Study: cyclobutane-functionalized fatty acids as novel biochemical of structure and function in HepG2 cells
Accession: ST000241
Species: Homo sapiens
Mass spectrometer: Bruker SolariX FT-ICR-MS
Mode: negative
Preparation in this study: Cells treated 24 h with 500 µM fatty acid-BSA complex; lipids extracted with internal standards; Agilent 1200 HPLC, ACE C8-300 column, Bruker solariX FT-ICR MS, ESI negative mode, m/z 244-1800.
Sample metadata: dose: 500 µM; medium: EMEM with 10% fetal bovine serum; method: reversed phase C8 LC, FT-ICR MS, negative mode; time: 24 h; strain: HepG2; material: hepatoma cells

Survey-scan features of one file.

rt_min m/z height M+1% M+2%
0.79 671.068 9.0e4 - -
1.61 827.084 8.5e4 - -
1.66 650.162 6.9e4 - -
2.14 827.083 8.3e4 - -
2.55 827.081 1.2e5 - -
2.55 671.067 1.1e5 - -
2.84 671.067 9.3e4 - -
3.42 827.083 8.7e4 - -
3.67 671.067 1.1e5 - -
3.97 827.082 1.1e5 - -
4.64 827.082 1.1e5 - -
4.93 671.067 1.0e5 - -
5.17 671.067 1.3e5 - -
5.20 981.098 1.0e5 - -
5.29 827.082 1.1e5 - -
5.53 827.081 9.3e4 - -
5.64 981.097 9.2e4 - -
5.91 671.067 1.1e5 - -
6.24 827.083 1.0e5 - -
6.50 671.068 1.3e5 - -
6.95 827.083 1.4e5 - -
6.99 671.067 8.6e4 - -
7.48 827.082 1.1e5 - -
7.95 981.097 9.2e4 - -
8.09 649.854 6.2e4 - -
8.77 648.835 7.1e4 - -
8.82 649.274 6.9e4 - -
8.88 649.301 8.6e4 - -
9.07 671.067 1.4e5 - -
9.10 827.082 1.2e5 - -
9.31 827.081 1.1e5 - -
9.63 671.067 8.8e4 - -
9.64 827.082 1.3e5 - -
9.68 981.096 1.2e5 - -
10.12 671.068 9.7e4 - -
10.28 827.082 1.0e5 - -
10.36 671.067 1.0e5 - -
10.76 827.082 9.4e4 - -
10.85 459.196 1.3e5 - -
11.03 671.068 1.1e5 - -
11.04 827.081 1.3e5 - -
11.54 827.082 9.3e4 - -
11.76 671.067 1.3e5 - -
11.88 459.196 1.1e5 - -
12.09 827.082 9.7e4 - -
12.19 1723.439 7.5e4 - -
12.61 649.281 6.9e4 - -
12.72 827.083 1.2e5 - -
12.75 671.067 1.2e5 - -
12.75 423.147 1.0e5 - -
13.00 671.067 1.1e5 - -
13.00 828.556 6.9e4 - -
13.03 802.538 8.2e4 - -
13.09 649.436 8.2e4 - -
13.21 776.526 1.3e5 - -
13.43 981.098 8.9e4 - -
13.48 671.067 1.2e5 - -
13.48 648.916 6.7e4 - -
13.52 792.519 9.4e4 - -
13.63 827.082 1.1e5 - -
13.76 802.541 8.7e4 - -
14.00 750.512 6.2e4 - -
14.24 806.571 1.3e5 - -
14.36 777.529 8.2e4 - -
14.51 806.570 1.4e5 - -
14.55 671.067 8.1e4 - -
14.57 827.082 1.2e5 - -
14.58 649.711 7.9e4 - -
14.69 807.574 1.0e5 - -
14.82 750.511 9.3e4 - -
14.84 671.067 1.0e5 - -
14.88 644.947 1.0e5 - -
14.94 777.529 1.2e5 - -
14.96 827.082 1.0e5 - -
14.99 803.542 1.2e5 - -
14.99 829.559 9.9e4 - -
15.06 649.587 6.3e4 - -
15.24 793.522 8.3e4 - -
15.54 829.556 1.4e5 - -
15.65 671.067 1.4e5 - -
15.72 829.557 1.0e5 - -
15.75 803.542 1.0e5 - -
15.78 750.511 1.2e5 - -
15.80 522.312 7.0e4 - -
15.90 807.573 1.3e5 - -
15.98 793.523 1.1e5 - -
16.09 445.311 7.2e4 - -
16.14 981.098 1.1e5 - -
16.19 827.082 1.2e5 - -
16.26 747.548 1.1e5 - -
16.30 790.540 9.5e4 - -
16.32 404.260 6.3e4 - -
16.33 855.571 1.2e5 - -
16.35 325.181 1.4e5 - -
16.39 832.585 1.4e5 - -
16.39 857.652 1.2e5 - -
16.41 1060.757 1.3e5 - -
16.51 621.380 1.2e5 - -
16.53 213.154 6.6e4 - -
16.62 827.082 1.4e5 - -
16.62 402.224 8.4e4 - -
16.63 749.563 8.5e4 - -
16.66 496.261 6.7e4 - -
16.71 793.524 8.9e4 - -
16.77 981.096 8.8e4 - -
16.78 832.584 1.1e5 - -
16.84 445.311 9.4e4 - -
17.10 833.589 7.2e4 - -
17.11 512.291 1.2e5 - -
17.19 793.523 8.2e4 - -
17.22 832.585 1.4e5 - -
17.22 750.511 1.3e5 - -
17.26 671.067 1.3e5 - -
17.37 749.564 8.8e4 - -
17.49 326.275 7.2e4 - -
17.56 804.556 1.4e5 - -
17.59 452.266 9.9e4 - -
17.65 150.763 8.9e4 - -
17.67 833.588 1.1e5 - -
17.71 827.082 1.0e5 - -
17.71 361.229 6.8e4 - -
17.74 855.571 9.0e4 - -
17.92 339.230 1.0e5 - -
17.95 359.232 8.4e4 - -
17.96 827.082 1.4e5 - -
17.96 671.068 1.2e5 - -
18.01 478.279 1.2e5 - -
18.01 159.435 1.0e5 - -
18.02 669.056 6.2e4 - -
18.38 804.557 8.6e4 - -
18.52 857.652 1.2e5 - -
18.58 855.571 1.1e5 - -
18.58 466.287 8.7e4 - -
18.62 395.291 1.3e5 - -
18.65 749.563 1.2e5 - -
18.70 671.068 1.1e5 - -
18.70 375.271 8.3e4 - -
18.76 268.874 6.6e4 - -
18.83 425.264 9.7e4 - -
18.86 633.498 8.0e4 - -
18.88 805.559 9.6e4 - -
18.92 816.555 1.2e5 - -
18.94 457.289 7.8e4 - -
18.95 411.286 1.1e5 - -
18.97 303.230 1.4e5 - -
19.03 401.286 1.2e5 - -
19.10 805.559 1.0e5 - -
19.12 671.067 1.2e5 - -
19.12 747.548 9.7e4 - -
19.13 830.571 1.0e5 - -
19.19 750.511 1.4e5 - -
19.22 540.311 1.3e5 - -
19.22 816.555 1.2e5 - -
19.24 540.331 1.4e5 - -
19.25 854.507 9.3e4 - -
19.31 750.511 1.1e5 - -
19.31 268.874 6.9e4 - -
19.33 749.564 7.7e4 - -
19.34 180.115 1.0e5 - -
19.34 540.336 7.5e4 - -
19.37 540.312 1.3e5 - -
19.37 747.548 1.0e5 - -
19.39 975.610 1.3e5 - -
19.39 671.067 1.0e5 - -
19.43 160.107 1.2e5 - -
19.45 540.312 1.3e5 - -
19.46 542.328 9.4e4 - -
19.58 854.508 1.2e5 - -
19.59 806.551 1.0e5 - -
19.59 750.511 9.0e4 - -
19.61 764.526 9.0e4 - -
19.64 671.068 1.2e5 - -
19.65 557.484 1.2e5 - -
19.70 558.487 6.6e4 - -
19.71 827.079 7.7e4 - -
19.77 858.599 1.4e5 - -
19.92 854.508 1.1e5 - -
19.94 459.196 6.2e4 - -
19.98 764.526 1.0e5 - -
20.01 858.656 1.1e5 - -
20.03 563.495 1.2e5 - -
20.03 747.548 7.9e4 - -
20.04 749.564 7.1e4 - -
20.04 281.249 6.7e4 - -
20.09 854.508 9.3e4 - -
20.22 858.655 8.3e4 - -
20.27 858.599 1.0e5 - -
20.37 435.321 7.5e4 - -
20.39 803.543 1.2e5 - -
20.43 501.306 1.0e5 - -
20.45 818.533 1.3e5 - -
20.52 764.526 1.3e5 - -
20.52 858.655 9.2e4 - -
20.54 650.571 6.5e4 - -
20.65 844.547 1.2e5 - -
20.74 831.637 7.6e4 - -
20.76 803.543 9.2e4 - -
20.92 777.529 1.1e5 - -
20.94 847.567 1.4e5 - -
20.94 818.532 1.1e5 - -
20.94 268.874 8.3e4 - -
21.00 806.591 1.1e5 - -
21.09 776.581 1.0e5 - -
21.09 858.599 9.0e4 - -
21.10 804.575 1.0e5 - -
21.12 791.543 8.6e4 - -
21.19 818.534 1.0e5 - -
21.27 827.081 1.3e5 - -
21.36 874.557 1.2e5 - -
21.37 829.557 1.0e5 - -
21.37 515.321 8.2e4 - -
21.39 309.277 7.4e4 - -
21.46 779.545 1.1e5 - -
21.46 792.519 7.3e4 - -
21.48 775.578 1.4e5 - -
21.48 791.544 1.2e5 - -
21.51 807.555 9.1e4 - -
21.54 268.202 1.1e5 - -
21.54 830.548 8.6e4 - -
21.57 268.874 8.6e4 - -
21.58 276.875 5.9e4 - -
21.66 858.599 9.4e4 - -
21.67 829.557 1.1e5 - -
21.74 803.542 8.8e4 - -
21.76 824.524 8.3e4 - -
21.82 569.355 9.3e4 - -
21.85 148.641 1.3e5 - -
21.91 655.575 9.2e4 - -
21.92 298.285 1.3e5 - -
21.94 297.789 1.3e5 - -
22.03 1084.842 9.4e4 - -
22.03 981.098 9.4e4 - -
22.07 875.504 6.9e4 - -
22.19 864.572 1.1e5 - -
22.24 268.537 8.2e4 80 -
22.25 805.579 9.3e4 - -
22.28 885.464 1.4e5 - -
22.30 829.557 1.2e5 - -
22.30 831.635 8.6e4 - -
22.31 790.541 8.4e4 - -
22.31 803.544 7.5e4 - -
22.36 720.521 1.3e5 - -
22.36 569.355 8.7e4 - -
22.37 825.526 1.1e5 - -
22.40 802.540 1.1e5 - -
22.40 858.653 8.9e4 - -
22.42 276.875 8.2e4 - -
22.43 805.539 1.4e5 - -
22.43 816.554 7.8e4 - -
22.48 790.540 1.1e5 - -
22.48 862.513 6.7e4 - -
22.51 830.590 1.1e5 - -
22.51 807.556 9.4e4 - -
22.52 804.586 1.0e5 - -
22.52 268.874 8.0e4 - -
22.57 776.581 9.0e4 - -
22.58 804.524 9.9e4 - -
22.58 858.599 8.4e4 - -
22.61 776.526 1.4e5 - -
22.63 862.511 9.6e4 - -
22.64 905.550 1.3e5 - -
22.64 821.552 1.1e5 - -
22.67 807.555 9.4e4 - -
22.70 981.098 1.2e5 - -
22.72 865.532 1.2e5 - -
22.78 829.557 1.3e5 - -
22.78 824.523 1.0e5 - -
22.91 804.536 1.1e5 - -
22.97 774.510 1.4e5 - -
23.00 903.534 1.4e5 - -
23.00 929.544 1.4e5 - -
23.01 732.502 8.1e4 - -
23.16 833.588 7.9e4 - -
23.18 831.535 9.7e4 - -
23.21 832.573 1.3e5 - -
23.21 732.502 1.1e5 - -
23.25 824.523 9.4e4 - -
23.33 745.532 1.1e5 - -
23.33 268.537 7.0e4 - -
23.34 908.550 1.3e5 - -
23.36 832.588 1.3e5 - -
23.37 723.485 1.2e5 - -
23.39 908.572 1.4e5 - -
23.40 833.589 1.2e5 - -
23.42 907.565 1.3e5 - -
23.42 805.539 1.1e5 - -
23.43 857.651 1.3e5 - -
23.43 689.461 1.2e5 - -
23.43 276.875 7.8e4 - -
23.46 850.537 1.1e5 - -
23.48 981.098 9.1e4 - -
23.49 792.475 9.2e4 - -
23.51 775.577 1.3e5 - -
23.51 830.590 9.8e4 - -
23.52 828.517 1.4e5 - -
23.58 756.500 1.3e5 - -
23.58 757.503 1.2e5 - -
23.61 834.542 1.3e5 61 -
23.63 798.517 8.1e4 - -
23.64 723.484 1.1e5 - -
23.69 285.851 8.0e4 - -
23.72 771.498 7.1e4 - -
23.78 627.472 8.8e4 - -
23.87 835.502 1.1e5 - -
23.88 734.459 9.0e4 - -
23.88 268.537 8.5e4 - -
23.89 830.590 1.0e5 - -
23.91 653.486 8.2e4 - -
24.01 699.526 1.0e5 - -
24.01 830.547 8.5e4 - -
24.07 402.297 5.1e4 - -
24.09 650.477 7.3e4 - -
24.10 656.505 7.9e4 - -
24.12 811.549 8.0e4 - -
24.13 984.561 1.3e5 - -
24.13 747.500 1.0e5 - -
24.13 715.474 7.4e4 - -
24.18 833.590 7.6e4 - -
24.19 857.587 1.4e5 - -
24.21 876.551 1.2e5 - -
24.21 719.489 1.0e5 - -
24.21 786.492 8.6e4 - -
24.21 268.874 6.8e4 - -
24.24 554.470 1.4e5 - -
24.24 718.495 1.3e5 - -
24.24 711.464 1.3e5 - -
24.25 734.536 8.4e4 - -
24.28 827.082 9.9e4 - -
24.28 262.199 9.1e4 - -
24.31 822.501 1.4e5 - -
24.33 867.511 8.5e4 - -
24.34 736.456 1.1e5 - -
24.34 286.523 8.5e4 - -
24.36 736.491 9.6e4 - -
24.37 796.484 1.0e5 - -
24.37 866.508 9.4e4 - -
24.39 710.550 1.4e5 - -
24.39 245.506 7.3e4 - -
24.40 799.529 1.1e5 - -
24.43 660.448 1.2e5 - -
24.46 827.083 1.2e5 - -
24.49 912.541 1.3e5 - -
24.49 1645.050 1.1e5 154 -
24.49 278.523 7.9e4 - -
24.49 177.120 7.5e4 - -
24.51 953.507 1.4e5 - -
24.51 442.768 9.2e4 - -
24.52 760.514 1.2e5 - -
24.54 747.546 8.2e4 - -
24.55 682.519 1.2e5 - -
24.57 899.538 1.2e5 - -
24.57 744.508 7.7e4 - -
24.58 862.552 1.1e5 - -
24.60 696.283 9.7e4 - -
24.61 775.512 9.6e4 - -
24.61 857.587 9.3e4 - -
24.64 864.534 1.3e5 - -
24.66 801.527 1.4e5 - -
24.67 708.535 1.1e5 - -
24.70 568.485 1.2e5 - -
24.72 262.199 1.3e5 - -
24.76 899.539 1.2e5 - -
24.76 734.537 9.2e4 - -
24.76 268.537 6.7e4 - -
24.78 834.527 1.4e5 - -
24.79 249.182 1.4e5 44 -
24.79 721.486 1.2e5 - -
24.79 659.452 9.1e4 - -
24.81 278.187 9.7e4 62 -
24.82 861.548 1.2e5 - -
24.83 724.476 7.5e4 - -
24.86 861.503 9.7e4 - -
24.89 746.479 1.1e5 - -
24.91 1038.604 1.2e5 - -
24.92 619.422 9.1e4 - -
24.92 254.513 6.3e4 - -
24.94 832.589 9.4e4 - -
24.94 856.487 8.9e4 - -
24.95 262.851 1.4e5 78 -
24.95 685.490 1.2e5 - -
24.97 808.578 1.2e5 - -
24.97 951.205 1.1e5 - -
24.97 751.493 7.8e4 - -
25.01 671.451 1.1e5 - -
25.03 711.505 1.1e5 - -
25.03 822.520 1.0e5 - -
25.04 738.462 9.4e4 - -
25.06 582.488 1.1e5 - -
25.06 1677.010 1.1e5 - -
25.07 700.476 1.2e5 - -
25.07 443.776 8.9e4 - -
25.09 1647.062 1.2e5 - -
25.09 582.510 9.6e4 - -
25.12 194.176 7.4e4 - -
25.13 268.537 5.9e4 - -
25.15 789.564 1.4e5 - -
25.16 282.879 6.4e4 - -
25.19 808.578 8.0e4 - -
25.22 1499.007 1.4e5 - -
25.24 661.491 1.4e5 - -
